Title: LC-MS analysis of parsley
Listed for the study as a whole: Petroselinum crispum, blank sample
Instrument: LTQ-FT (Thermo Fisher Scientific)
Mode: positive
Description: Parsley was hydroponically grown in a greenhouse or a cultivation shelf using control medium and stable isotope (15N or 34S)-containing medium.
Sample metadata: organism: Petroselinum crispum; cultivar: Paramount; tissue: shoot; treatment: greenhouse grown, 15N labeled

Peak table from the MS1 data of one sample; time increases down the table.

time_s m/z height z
2439 736.6973 2.3e4 -
2441 356.2279 2.9e4 -
2441 374.2206 2.4e4 -
2445 311.1701 3.6e4 -
2445 725.3238 2.8e4 1
2445 480.4628 2.5e4 -
2445 463.2177 2.4e4 1
2446 794.3448 3.2e4 1
2446 348.2018 2.5e4 -
2446 345.1545 2.5e4 -
2446 742.3503 2.5e4 1
2446 591.2640 2.3e4 -
2448 680.4069 2.6e4 -
2450 473.2959 4.7e4 1
2450 652.3564 3.3e4 1
2450 613.9334 2.9e4 -
2450 650.0451 2.9e4 -
2450 635.3494 2.8e4 1
2450 736.7134 2.4e4 -
2451 383.2096 1.1e5 1
2451 439.1762 1.0e5 1
2451 423.2023 6.3e4 1
2451 387.2015 2.5e4 1
2453 581.6282 2.4e4 -
2455 473.2595 1.1e5 1
2455 526.2432 2.7e4 -
2455 490.2762 2.6e4 -
2455 581.6363 2.4e4 -
2457 511.2156 7.3e4 1
2457 518.3175 5.6e4 1
2457 498.2548 3.5e4 1
2457 726.4125 2.4e4 1
2459 631.2605 5.2e4 1
2459 528.2653 4.5e4 1
2461 465.2333 1.1e5 1
2461 511.2387 4.8e4 1
2462 445.1424 3.0e4 1
2464 486.2911 3.9e4 1
2464 479.1891 3.8e4 1
2464 183.0864 2.9e4 -
2466 340.1603 4.4e4 -
2466 526.1998 2.6e4 -
2466 650.0059 2.6e4 -
2466 697.1621 2.4e4 1
2468 756.4049 1.2e5 1
2468 499.2388 2.9e4 1
2468 551.2127 2.9e4 1
2470 521.2597 3.4e4 -
2470 642.2397 3.1e4 1
2470 395.0973 2.7e4 -
2470 650.0351 2.6e4 -
2470 581.6125 2.6e4 -
2470 526.2219 2.5e4 -
2471 699.2508 2.7e4 1
2473 607.2027 4.9e4 1
2473 183.0863 2.7e4 -
2474 548.3646 5.0e4 1
2474 526.2305 3.7e4 -
2474 650.0461 3.7e4 -
2474 566.2811 2.9e4 -
2474 690.6711 2.7e4 -
2474 395.0975 2.6e4 -
2476 541.2625 5.1e4 1
2476 616.2606 4.9e4 1
2476 480.4736 3.0e4 -
2476 552.5436 2.3e4 -
2478 843.2204 6.5e4 1
2478 450.1972 4.9e4 1
2478 419.1702 2.6e4 1
2478 581.6506 2.5e4 -
2479 341.0998 8.8e4 1
2479 783.1629 5.3e4 -
2479 846.3040 4.0e4 1
2479 638.3962 3.3e4 1
2479 650.0742 2.9e4 -
2479 526.2571 2.6e4 -
2479 359.2407 2.5e4 -
2481 436.2180 6.1e4 1
2481 379.1730 5.6e4 1
2481 460.2755 5.1e4 1
2481 608.2191 3.6e4 1
2481 581.6425 3.4e4 -
2481 526.2487 2.9e4 -
2483 386.2749 8.7e4 1
2485 650.0605 2.9e4 -
2485 581.6333 2.8e4 -
2485 526.2393 2.6e4 -
2487 465.2333 1.1e5 1
2487 896.4141 3.0e4 1
2489 385.1858 7.4e4 1
2489 416.2492 2.9e4 -
2489 344.1340 2.4e4 -
2491 453.1554 7.5e4 1
2491 295.1024 6.2e4 1
2491 348.2018 4.2e4 1
2491 581.6178 4.0e4 -
2491 526.2282 3.5e4 -
2491 650.0394 3.3e4 -
2491 379.1783 3.0e4 1
2491 513.1605 2.4e4 -
